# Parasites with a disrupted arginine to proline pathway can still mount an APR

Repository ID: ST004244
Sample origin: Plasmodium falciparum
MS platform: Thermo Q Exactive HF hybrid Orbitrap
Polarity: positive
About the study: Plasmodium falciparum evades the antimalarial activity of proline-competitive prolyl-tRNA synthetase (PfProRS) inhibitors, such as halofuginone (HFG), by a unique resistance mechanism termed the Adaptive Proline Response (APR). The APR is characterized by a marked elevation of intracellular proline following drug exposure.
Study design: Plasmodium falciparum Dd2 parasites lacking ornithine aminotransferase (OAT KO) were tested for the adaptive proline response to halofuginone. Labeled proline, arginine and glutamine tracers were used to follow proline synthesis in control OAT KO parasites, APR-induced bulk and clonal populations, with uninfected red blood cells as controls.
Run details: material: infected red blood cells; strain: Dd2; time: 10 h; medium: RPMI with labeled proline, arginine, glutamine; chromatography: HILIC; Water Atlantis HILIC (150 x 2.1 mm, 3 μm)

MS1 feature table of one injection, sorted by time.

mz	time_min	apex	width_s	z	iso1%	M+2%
237.992	2.07	1.6e6	4	-	-	-
501.988	2.07	1.1e6	3	-	-	-
354.336	2.07	8.8e5	3	-	-	-
283.050	2.07	8.6e5	3	-	-	-
338.092	2.07	8.2e5	4	-	-	-
474.248	2.07	5.9e5	2	1	31	-
224.091	2.07	4.9e5	5	-	-	-
282.029	2.07	4.6e5	4	-	-	-
333.299	2.07	3.7e5	3	-	-	-
352.320	2.08	1.6e6	2	1	24	-
171.138	2.08	1.2e6	2	-	-	-
277.200	2.08	1.2e6	2	1	17	-
228.232	2.08	1.0e6	3	1	19	-
249.206	2.08	9.7e5	2	1	12	-
266.000	2.08	6.4e5	4	-	-	-
350.326	2.08	5.8e5	3	-	-	-
241.179	2.08	4.8e5	5	1	19	-
294.227	2.08	9.2e5	2	1	14	-
223.169	2.08	3.9e5	6	-	-	-
445.185	2.09	1.8e6	3	1	22	-
225.148	2.09	1.0e6	6	-	-	-
336.310	2.09	7.9e5	2	1	20	-
227.164	2.09	6.8e5	5	1	16	-
319.283	2.09	6.3e5	2	1	23	-
256.263	2.09	5.5e5	5	-	-	-
462.211	2.09	1.7e6	3	1	31	-
717.612	2.09	9.6e5	2	1	58	14
307.247	2.09	4.9e5	2	-	-	-
322.294	2.09	4.6e5	2	-	-	-
305.268	2.09	4.3e5	2	-	-	-
291.252	2.10	1.5e6	2	1	17	-
308.279	2.10	1.3e6	2	1	17	-
283.190	2.10	7.3e5	5	1	18	-
153.077	2.10	4.0e5	16	-	-	-
75.737	2.10	3.8e5	2	-	-	-
279.180	2.10	5.7e5	2	-	-	-
233.174	2.10	5.2e5	2	-	-	-
221.138	2.10	3.9e5	2	-	-	-
185.117	2.10	3.9e5	3	-	-	-
394.352	2.10	3.7e5	3	-	-	-
195.088	2.11	1.1e6	7	-	-	-
235.190	2.11	5.5e5	2	-	-	-
200.201	2.11	4.1e5	2	-	-	-
380.336	2.11	4.1e5	2	-	-	-
476.264	2.11	3.7e5	2	-	-	-
163.133	2.11	2.8e6	3	1	8	-
328.320	2.11	2.1e6	2	1	18	-
172.169	2.11	1.9e6	2	1	11	-
183.078	2.11	1.5e6	2	-	-	-
326.305	2.11	1.3e6	2	1	20	-
199.133	2.11	8.6e5	2	-	-	-
101.060	2.11	8.5e5	3	-	-	-
293.195	2.11	8.3e5	2	-	-	-
336.325	2.11	7.6e5	3	1	22	-
368.263	2.11	6.1e5	2	-	-	-
107.070	2.11	5.8e5	3	-	-	-
235.154	2.11	5.3e5	2	-	-	-
267.158	2.11	5.1e5	6	-	-	-
228.195	2.11	3.5e6	2	1	15	-
255.112	2.11	2.8e6	3	1	14	-
300.289	2.11	2.5e6	2	1	20	-
315.133	2.11	2.5e6	3	1	18	-
279.093	2.11	2.1e6	2	1	18	-
448.232	2.11	2.0e6	2	1	27	-
244.190	2.11	1.7e6	2	1	15	-
213.148	2.11	1.2e6	5	1	14	-
195.138	2.11	8.8e5	5	1	17	-
230.175	2.11	8.2e5	2	-	-	-
169.086	2.11	7.5e5	5	-	-	-
109.101	2.11	7.2e5	5	-	-	-
214.180	2.11	6.9e5	2	-	-	-
181.122	2.11	6.9e5	4	-	-	-
255.159	2.11	6.9e5	5	-	-	-
197.117	2.11	6.4e5	3	-	-	-
209.153	2.11	5.7e5	7	-	-	-
137.096	2.11	5.3e5	7	-	-	-
215.127	2.11	5.3e5	2	-	-	-
241.143	2.11	5.2e5	3	-	-	-
201.112	2.11	4.5e5	2	-	-	-
197.154	2.11	4.4e5	2	-	-	-
269.174	2.11	4.4e5	6	-	-	-
253.143	2.11	3.9e5	7	-	-	-
301.118	2.12	3.3e6	2	1	17	-
226.180	2.12	2.3e6	2	1	13	-
431.205	2.12	2.0e6	2	1	29	-
171.149	2.12	1.8e6	8	1	10	-
333.144	2.12	1.7e6	2	1	16	-
181.026	2.12	1.5e6	2	-	-	-
123.081	2.12	1.4e6	7	-	-	-
297.133	2.12	1.4e6	5	1	15	-
361.138	2.12	1.0e6	3	1	20	-
212.164	2.12	9.5e5	2	-	-	-
167.106	2.12	9.4e5	3	-	-	-
216.159	2.12	8.3e5	2	1	26	-
375.154	2.12	7.2e5	2	1	23	-
95.085	2.12	7.0e5	3	-	-	-
227.127	2.12	6.9e5	4	-	-	-
251.164	2.12	6.2e5	3	-	-	-
193.122	2.12	6.2e5	3	-	-	-
282.278	2.12	5.8e5	2	-	-	-
